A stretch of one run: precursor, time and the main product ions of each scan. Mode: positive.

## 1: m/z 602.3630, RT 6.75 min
89.026 7.62
102.033 9.06
173.105 11.38
184.051 19.89
190.027 7.95
195.110 7.62
201.106 16.36
219.118 9.28
228.118 14.70
229.119 9.39
234.136 8.07
246.132 26.20
247.116 22.66
247.140 10.61
248.145 13.15
256.119 13.59
274.129 31.59
292.141 46.19
293.141 20.89
310.149 21.44
325.197 12.38
330.156 9.94
348.204 12.27
366.220 11.38
370.190 7.73
372.217 10.50
410.261 10.17
430.214 23.54
482.320 16.14
490.228 13.59
491.252 9.39
495.139 8.84
542.337 44.09
543.337 16.91
599.400 13.70
602.362 100.00

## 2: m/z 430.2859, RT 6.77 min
93.032 10.70
101.038 11.04
121.032 29.59
123.078 8.86
125.031 9.86
130.077 9.86
133.072 12.04
141.060 12.37
143.036 10.03
149.055 9.36
165.042 8.70
167.048 8.86
168.049 11.04
174.064 12.54
177.064 11.21
181.042 9.53
181.069 8.86
185.058 10.37
185.107 10.37
189.072 9.03
195.038 9.36
199.070 10.70
213.058 11.71
221.099 9.03
223.097 9.86
259.169 11.04
262.129 11.87
269.124 8.86
270.107 9.36
303.111 9.20
309.285 11.21
318.153 54.69
319.162 10.03
369.167 10.03
428.334 15.88
430.282 100.00

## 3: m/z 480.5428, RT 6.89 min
94.043 2.85
96.055 2.95
97.065 3.20
124.045 3.15
179.046 3.64
180.074 2.90
201.100 2.75
206.967 2.75
214.237 2.51
222.163 2.61
226.230 5.31
228.217 3.15
228.262 2.90
240.256 3.93
241.185 2.56
254.266 4.33
256.242 2.95
257.290 3.05
266.109 2.51
270.260 3.29
283.140 2.80
283.856 3.29
286.004 3.34
310.324 2.85
352.248 3.24
368.269 2.51
375.195 2.56
401.100 2.56
422.483 2.90
462.428 2.90
463.347 3.05
465.511 3.05
477.315 4.47
478.485 2.70
478.523 2.51
480.541 100.00

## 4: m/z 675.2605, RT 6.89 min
120.047 20.84
123.088 16.08
139.045 17.55
184.047 67.29
201.107 18.15
217.020 17.86
244.114 17.86
257.239 16.97
269.182 19.04
281.049 16.66
293.091 17.86
298.294 17.55
323.235 19.64
339.272 18.46
355.269 16.37
370.339 16.08
384.254 16.66
392.128 16.08
407.198 17.26
424.250 16.37
457.316 19.64
491.262 17.26
494.552 22.91
501.373 18.75
525.511 19.64
543.402 19.04
565.457 16.37
585.601 19.95
586.559 19.95
626.493 19.04
671.615 17.26
672.431 17.26
672.607 19.04
673.379 17.26
673.553 19.35
675.256 100.00

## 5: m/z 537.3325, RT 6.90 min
95.054 15.21
104.092 15.21
133.055 15.00
167.045 14.58
175.020 15.00
181.028 21.47
183.044 22.29
189.093 15.21
190.099 17.51
191.090 16.67
193.029 27.51
195.041 22.10
208.111 20.01
211.037 28.14
213.057 71.67
214.061 28.55
215.065 14.38
234.095 22.10
236.108 45.21
254.122 49.61
278.128 19.80
281.280 26.68
282.263 100.00
282.298 20.64
285.319 15.63
293.193 16.05
296.129 16.05
363.170 15.21
365.179 20.83
367.118 18.55
423.193 53.16
425.205 21.04
477.312 62.31
478.318 14.38
535.315 58.57
537.335 73.58

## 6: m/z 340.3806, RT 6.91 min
86.062 8.96
105.140 3.97
112.071 6.92
114.939 5.63
130.969 6.79
149.026 4.48
163.050 4.74
210.168 6.53
214.069 7.81
236.261 3.07
255.094 2.94
257.105 6.02
279.133 6.66
296.133 7.94
297.158 4.23
307.117 4.86
324.314 12.55
326.316 3.84
335.960 4.99
340.382 100.00

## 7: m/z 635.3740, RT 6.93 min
177.071 7.18
205.066 27.83
206.066 6.09
211.076 30.54
212.077 12.12
218.140 5.55
223.034 5.69
223.076 18.62
233.063 18.96
250.234 8.67
251.074 74.95
252.076 16.25
256.122 6.63
269.086 16.93
271.101 8.67
274.129 6.43
292.139 7.58
313.264 5.62
320.136 8.40
325.151 15.44
326.151 6.09
450.275 7.45
463.224 13.88
515.343 6.77
523.246 7.51
524.273 5.82
554.397 7.11
575.352 35.08
576.356 8.26
576.374 6.50
577.361 8.12
632.411 10.70
632.469 9.41
633.406 13.88
633.494 6.03
635.373 100.00

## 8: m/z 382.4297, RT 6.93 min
85.061 9.27
93.039 9.43
109.067 17.57
109.137 6.67
110.072 8.29
110.086 7.32
120.953 6.02
147.018 9.43
159.164 9.43
186.196 13.33
205.787 8.45
211.150 5.04
214.014 10.41
231.194 9.59
242.267 4.55
252.075 7.97
255.247 8.94
270.270 8.13
270.296 8.45
308.998 10.41
324.319 6.34
338.308 4.71
340.282 8.45
342.949 4.71
350.114 6.02
360.071 6.18
362.171 4.71
365.189 4.23
380.761 4.55
382.431 100.00

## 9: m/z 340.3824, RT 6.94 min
89.944 7.28
105.001 11.36
110.066 8.48
132.062 5.00
144.058 7.12
163.081 7.12
172.063 8.48
175.979 8.94
179.078 7.57
203.992 3.94
219.199 11.97
227.032 8.33
237.124 6.21
254.124 6.97
296.143 14.39
296.316 8.79
297.162 4.39
298.150 9.09
299.064 5.76
324.176 5.61
324.314 5.45
325.322 6.21
340.382 100.00

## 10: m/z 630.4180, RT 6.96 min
183.043 10.49
187.053 12.82
205.065 24.15
206.069 7.60
209.059 12.52
211.077 20.30
212.078 10.26
215.050 6.92
223.077 27.54
233.064 19.45
234.064 10.09
250.233 9.41
251.074 100.00
252.077 11.85
266.196 6.92
269.087 98.39
270.090 21.94
271.098 10.26
272.108 6.81
280.141 6.81
284.136 13.49
285.146 7.20
289.131 7.31
290.124 11.28
307.138 11.57
308.137 29.25
309.137 10.88
325.151 38.43
325.194 6.81
326.155 10.55
396.265 26.42
518.266 7.54
568.412 12.13
569.422 9.47
570.385 9.69
572.388 9.07

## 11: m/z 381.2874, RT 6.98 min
78.974 39.28
85.059 61.91
94.035 64.31
96.042 57.13
109.069 80.96
124.969 58.35
127.080 61.91
145.015 53.56
145.931 44.04
148.088 77.39
149.101 83.35
158.167 58.35
164.083 57.13
190.093 73.83
195.073 52.39
242.267 51.17
243.264 75.00
244.901 28.56
251.163 69.04
256.128 69.04
268.935 40.48
270.298 48.80
278.125 71.44
298.294 38.09
326.284 60.69
339.120 55.96
339.157 59.52
379.176 100.00

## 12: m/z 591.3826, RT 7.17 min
79.006 4.32
89.020 4.55
104.072 6.44
123.049 4.39
135.047 5.02
140.091 4.94
183.033 4.87
184.054 4.08
195.103 5.02
207.050 5.49
207.113 6.36
207.998 5.65
208.048 4.87
209.072 4.87
209.132 4.39
215.123 4.08
241.080 4.08
279.146 4.55
283.248 5.26
310.300 6.83
311.296 5.49
327.326 7.61
367.135 5.97
426.710 4.39
479.257 23.55
480.247 7.06
480.949 4.24
481.241 4.55
509.480 5.18
529.337 5.02
587.122 4.63
588.440 7.22
588.449 8.01
588.549 16.09
589.502 4.63
591.383 100.00

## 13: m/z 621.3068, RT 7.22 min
91.014 15.61
112.090 15.61
128.032 15.38
135.051 15.84
147.870 14.92
166.069 33.33
175.989 16.55
193.018 24.24
213.145 19.12
215.126 46.85
223.033 79.93
224.033 15.38
225.176 16.78
227.182 16.32
231.058 15.61
241.043 23.55
243.163 18.88
271.189 21.68
274.137 15.61
279.102 60.35
280.098 18.65
297.124 15.38
335.169 29.61
336.171 26.81
365.186 17.25
377.086 15.15
386.973 17.02
433.143 19.12
453.115 35.42
454.118 17.48
477.309 26.56
509.175 100.00
510.181 35.21
565.247 16.78
619.387 24.24
621.314 18.42

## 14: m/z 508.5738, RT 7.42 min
83.046 2.44
85.065 2.05
89.024 3.65
102.037 2.19
133.062 2.12
186.160 2.54
188.081 2.33
219.187 2.23
237.154 2.78
243.274 2.44
254.232 2.71
255.909 2.33
256.245 5.64
256.279 2.78
270.297 3.79
284.281 4.80
285.281 3.31
286.337 2.23
299.295 3.27
303.848 2.54
340.343 3.23
368.388 2.30
405.352 1.98
464.510 2.12
466.396 2.26
466.516 2.05
472.677 2.40
476.492 2.57
490.520 4.14
492.545 3.23
500.351 2.26
506.529 3.83
506.571 2.47
508.575 100.00

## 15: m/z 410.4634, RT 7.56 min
91.020 4.66
105.032 4.77
121.067 7.10
124.969 5.82
158.165 8.26
159.132 7.22
173.001 4.43
184.050 6.40
184.148 6.40
185.808 5.12
186.196 11.87
187.097 4.89
193.070 3.73
200.081 6.40
203.759 7.10
217.014 6.63
217.120 6.05
239.075 6.17
242.263 9.66
243.268 4.31
254.194 3.84
262.248 8.03
263.779 6.40
264.264 4.89
270.299 5.94
306.126 6.87
366.140 5.00
373.150 5.12
373.288 3.03
379.346 4.43
392.255 5.94
407.079 5.70
410.464 100.00

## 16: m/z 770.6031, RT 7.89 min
84.010 7.93
86.059 7.93
104.072 7.80
120.052 7.53
127.060 9.30
155.060 7.93
181.042 8.62
184.052 100.00
185.057 10.81
186.054 7.25
194.983 8.89
230.140 8.48
242.137 9.30
249.101 7.80
249.151 7.66
277.111 7.80
305.076 8.21
372.996 8.34
385.247 7.53
408.210 7.80
444.300 7.93
444.975 7.66
455.211 9.17
468.730 7.11
479.247 6.84
499.719 7.66
519.110 7.80
520.253 8.89
524.300 9.71
556.746 7.25
573.085 10.26
611.759 9.03
636.791 6.84
709.514 8.75
754.412 7.53
768.542 7.80

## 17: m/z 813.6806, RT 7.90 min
60.926 8.95
95.054 8.80
102.019 6.93
122.034 8.37
125.066 7.21
138.028 7.65
144.037 7.07
184.050 100.00
185.055 10.68
186.051 8.23
201.061 7.93
204.066 7.21
231.079 8.80
264.115 6.93
264.254 9.52
274.069 18.62
327.190 8.80
330.976 8.66
334.192 8.08
367.164 7.07
391.271 7.21
437.937 6.93
448.720 10.10
466.744 10.53
502.871 7.50
539.698 8.66
553.866 8.08
557.160 7.36
625.997 8.51
627.938 8.66
646.652 7.93
704.989 9.38
748.973 9.95
766.868 7.65
784.435 8.23
810.018 7.21

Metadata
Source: Homo sapiens
Mass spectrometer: maXis
Preparation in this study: Sputum thawed, extracted with ethyl acetate/methanol or ethanol, diluted in methanol with ampicillin standard; UPLC Kinetex C18 column, 0.1% formic acid water/acetonitrile gradient, Bruker maXis impact qTOF.
Sample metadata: material: sputum; method: C18 reversed-phase, positive ESI, maXis qTOF
Dataset: Cross Sectional CF Sputum Samples
Tags: cystic fibrosis, sputum
Repository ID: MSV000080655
